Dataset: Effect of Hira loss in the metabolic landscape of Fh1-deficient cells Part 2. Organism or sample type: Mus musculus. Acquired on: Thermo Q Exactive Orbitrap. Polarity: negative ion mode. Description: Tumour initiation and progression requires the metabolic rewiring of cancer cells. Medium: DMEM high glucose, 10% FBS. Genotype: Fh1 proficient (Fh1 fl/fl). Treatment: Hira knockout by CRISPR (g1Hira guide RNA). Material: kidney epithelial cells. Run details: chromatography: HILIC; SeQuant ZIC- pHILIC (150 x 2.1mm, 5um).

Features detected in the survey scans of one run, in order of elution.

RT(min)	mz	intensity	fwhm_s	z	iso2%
1.56	260.129	9.8e4	13	-	-
1.56	145.087	9.7e4	8	-	-
1.56	100.004	8.7e4	44	-	-
1.56	181.087	8.2e4	9	-	-
1.56	173.082	7.7e4	28	-	-
1.58	184.079	9.0e5	6	-	-
1.58	188.093	6.3e5	9	-	-
1.58	215.093	2.9e5	22	-	-
1.58	306.077	2.6e5	27	-	-
1.58	138.086	2.6e5	5	-	-
1.58	170.082	2.4e5	8	-	-
1.58	111.009	2.0e5	16	-	-
1.58	258.146	1.7e5	4	-	-
1.58	155.071	1.5e5	68	-	-
1.58	158.082	1.5e5	14	-	-
1.58	131.071	1.5e5	10	-	-
1.58	581.340	1.3e5	4	-	-
1.58	211.061	1.3e5	10	-	-
1.58	180.033	1.2e5	9	-	-
1.58	231.087	8.2e4	5	-	-
1.60	310.130	6.3e5	9	1	-
1.60	201.077	3.8e5	19	-	-
1.60	153.072	3.6e5	8	-	-
1.60	394.171	3.6e5	9	-	-
1.60	244.119	3.5e5	20	-	-
1.60	156.067	3.4e5	10	-	-
1.60	164.035	2.1e5	38	-	-
1.60	187.061	2.1e5	22	-	-
1.60	311.114	1.8e5	6	-	-
1.60	281.059	1.6e5	5	-	-
1.60	215.056	1.4e5	21	-	-
1.60	187.109	1.2e5	11	-	-
1.60	240.087	1.2e5	19	-	-
1.60	282.098	1.2e5	6	-	-
1.60	245.103	1.1e5	23	-	-
1.60	237.092	1.0e5	9	-	-
1.60	207.012	9.1e4	6	-	-
1.60	267.065	8.4e4	11	-	-
1.62	176.039	6.3e5	9	-	-
1.62	205.064	3.0e5	10	-	-
1.62	157.051	2.9e5	38	-	-
1.62	329.125	1.5e5	21	-	-
1.62	217.119	1.4e5	8	-	-
1.62	268.060	9.5e4	15	-	-
1.62	181.062	7.7e4	8	-	-
1.62	396.167	7.6e4	5	-	-
1.64	140.072	8.9e5	24	1	-
1.64	98.025	6.1e5	15	-	-
1.64	184.061	5.1e5	23	1	-
1.64	165.019	4.8e5	35	-	-
1.64	147.030	2.7e5	24	-	-
1.64	201.088	1.9e5	13	-	-
1.64	372.126	1.4e5	9	-	-
1.64	194.082	1.0e5	16	-	-
1.64	271.119	8.8e4	13	-	-
1.64	245.057	7.1e4	13	-	-
1.64	303.042	6.9e4	5	-	-
1.66	187.007	3.9e5	15	-	-
1.66	208.065	3.0e5	10	-	-
1.66	189.077	1.7e5	25	-	-
1.66	94.993	1.5e5	19	-	-
1.66	353.188	8.4e4	8	-	-
1.66	78.959	7.7e4	19	-	-
1.68	308.058	1.9e5	23	-	-
1.68	243.087	1.5e5	25	-	-
1.68	229.072	1.1e5	20	-	-
1.68	174.023	9.5e4	8	-	-
1.68	298.030	8.6e4	13	-	-
1.68	144.012	7.8e4	5	-	-
1.68	101.064	6.9e4	5	-	-
1.70	281.099	8.5e5	11	1	-
1.70	173.046	1.3e5	23	-	-
1.70	242.104	1.3e5	24	-	-
1.70	456.236	1.3e5	11	-	-
1.73	134.047	7.0e5	31	-	-
1.73	105.961	1.6e5	16	-	-
1.73	146.082	1.2e5	10	-	-
1.73	218.092	1.1e5	8	-	-
1.73	254.080	8.2e4	10	-	-
1.73	413.161	6.9e4	6	-	-
1.75	84.009	6.3e5	35	-	-
1.75	480.172	9.4e4	10	-	-
1.75	170.028	8.9e4	23	-	-
1.75	90.971	8.0e4	27	-	-
1.75	300.028	7.8e4	11	-	-
1.75	296.082	7.8e4	11	-	-
1.77	194.049	4.1e5	9	-	-
1.77	135.971	8.2e4	25	-	-
1.77	105.936	7.8e4	18	-	-
1.79	144.067	1.4e5	22	-	-
1.79	103.015	1.1e5	52	-	-
1.79	196.073	7.2e4	8	-	-
1.81	149.061	8.5e4	14	-	-
1.83	170.997	7.1e5	40	-	-
1.83	139.007	1.1e5	25	-	-
1.83	80.917	1.1e5	49	-	-
1.83	174.077	9.1e4	14	-	-
1.85	130.051	4.3e5	14	-	-
1.85	146.046	1.2e5	19	-	-
1.85	78.919	9.2e4	27	-	-
1.85	286.013	8.5e4	15	-	-
1.87	190.072	4.5e5	11	-	-
1.87	91.040	2.9e5	135	-	-
1.87	206.047	2.9e5	39	-	-
1.87	216.088	1.0e5	15	-	-
1.87	219.167	8.7e4	11	-	-
1.87	142.917	8.6e4	33	-	-
1.87	124.122	8.5e4	168	-	-
1.89	98.025	6.1e5	6	1	-
1.92	272.019	1.1e5	29	-	-
1.94	160.062	3.9e5	20	-	-
1.94	118.051	2.9e5	39	-	-
1.94	377.143	2.2e5	36	-	-
1.94	154.037	1.3e5	35	-	-
1.94	355.098	1.3e5	16	-	-
1.94	104.035	7.4e4	29	-	-
1.96	92.026	1.2e5	348	-	-
1.96	259.130	1.0e5	14	-	-
1.96	101.057	7.4e4	25	-	-
1.98	96.009	3.7e5	140	-	-
1.98	250.037	1.7e5	40	-	-
1.98	312.012	9.9e4	26	-	-
2.04	109.041	1.6e5	9	-	-
2.04	140.919	1.0e5	11	-	-
2.04	127.051	7.8e4	26	-	-
2.06	217.083	1.0e5	24	-	-
2.06	141.924	9.2e4	25	-	-
2.08	73.030	8.5e5	16	-	-
2.10	77.013	7.0e5	5	-	-
2.10	75.015	2.1e5	11	-	-
2.10	94.030	9.3e4	19	-	-
2.10	172.958	7.4e4	18	-	-
2.12	429.184	7.9e4	28	-	-
2.12	172.991	7.7e4	10	-	-
2.17	77.013	7.5e5	14	-	-
2.17	75.016	3.3e5	19	-	-
2.17	169.066	1.2e5	31	-	-
2.17	108.996	9.5e4	33	-	-
2.17	111.045	8.9e4	97	-	-
2.17	75.018	7.3e4	6	-	-
2.17	251.148	7.2e4	14	-	-
2.17	74.997	7.2e4	11	-	-
2.19	75.002	3.7e5	5	-	-
2.19	139.023	1.0e5	47	-	-
2.21	75.015	3.3e5	11	-	-
2.21	75.027	1.7e5	13	-	-
2.21	227.072	1.1e5	33	-	-
2.21	105.038	7.5e4	21	-	-
2.25	103.999	5.2e5	101	-	-
2.25	108.022	8.4e4	82	-	-
2.29	244.171	1.3e5	35	-	-
2.29	221.150	1.2e5	159	-	-
2.31	75.016	4.0e5	6	-	-
2.31	75.003	2.7e5	8	-	-
2.31	75.012	2.5e5	19	-	-
2.31	75.001	2.1e5	9	-	-
2.31	98.949	1.6e5	8	-	-
2.31	75.017	1.1e5	14	-	-
2.31	200.174	8.0e4	38	-	-
2.33	93.019	1.5e5	55	-	-
2.35	241.218	1.6e5	28	-	-
2.35	132.924	7.6e4	18	-	-
2.40	165.964	1.1e5	8	-	-
2.40	279.233	7.7e4	38	-	-
2.40	97.030	7.5e4	19	-	-
2.42	117.019	5.6e5	116	-	-
2.42	112.052	4.4e5	97	-	-
2.42	188.986	3.5e5	8	-	-
2.42	219.187	1.1e5	19	-	-
2.42	125.061	9.0e4	20	-	-
2.42	101.064	7.8e4	24	-	-
2.44	281.249	5.7e5	26	1	-
2.44	261.150	7.1e4	26	-	-
2.46	241.145	3.5e5	29	1	-
2.46	93.019	1.6e5	16	-	-
2.46	286.138	1.4e5	35	-	-
2.46	444.199	1.1e5	13	-	-
2.46	330.172	9.3e4	23	-	-
2.46	159.103	7.7e4	23	-	-
2.48	738.509	1.0e5	13	-	-
2.48	85.004	7.4e4	10	-	-
2.50	716.524	1.2e5	18	-	-
2.50	115.921	7.9e4	19	-	-
2.50	95.025	7.4e4	11	-	-
2.52	285.135	7.8e5	30	-	-
2.52	100.986	3.2e5	13	-	-
2.52	748.530	3.0e5	21	1	-
2.52	722.514	2.3e5	23	1	-
2.52	816.541	1.9e5	14	1	-
2.52	724.530	1.9e5	24	-	-
2.52	768.557	1.2e5	11	-	-
2.52	830.593	1.2e5	20	-	-
2.52	740.525	1.1e5	16	-	-
2.52	211.061	1.1e5	20	-	-
2.52	698.559	9.5e4	15	-	-
2.52	806.556	9.0e4	29	-	-
2.52	812.546	8.5e4	11	1	-
2.52	109.030	7.6e4	25	-	-
2.54	790.525	4.0e5	21	-	-
2.54	764.510	2.4e5	11	1	-
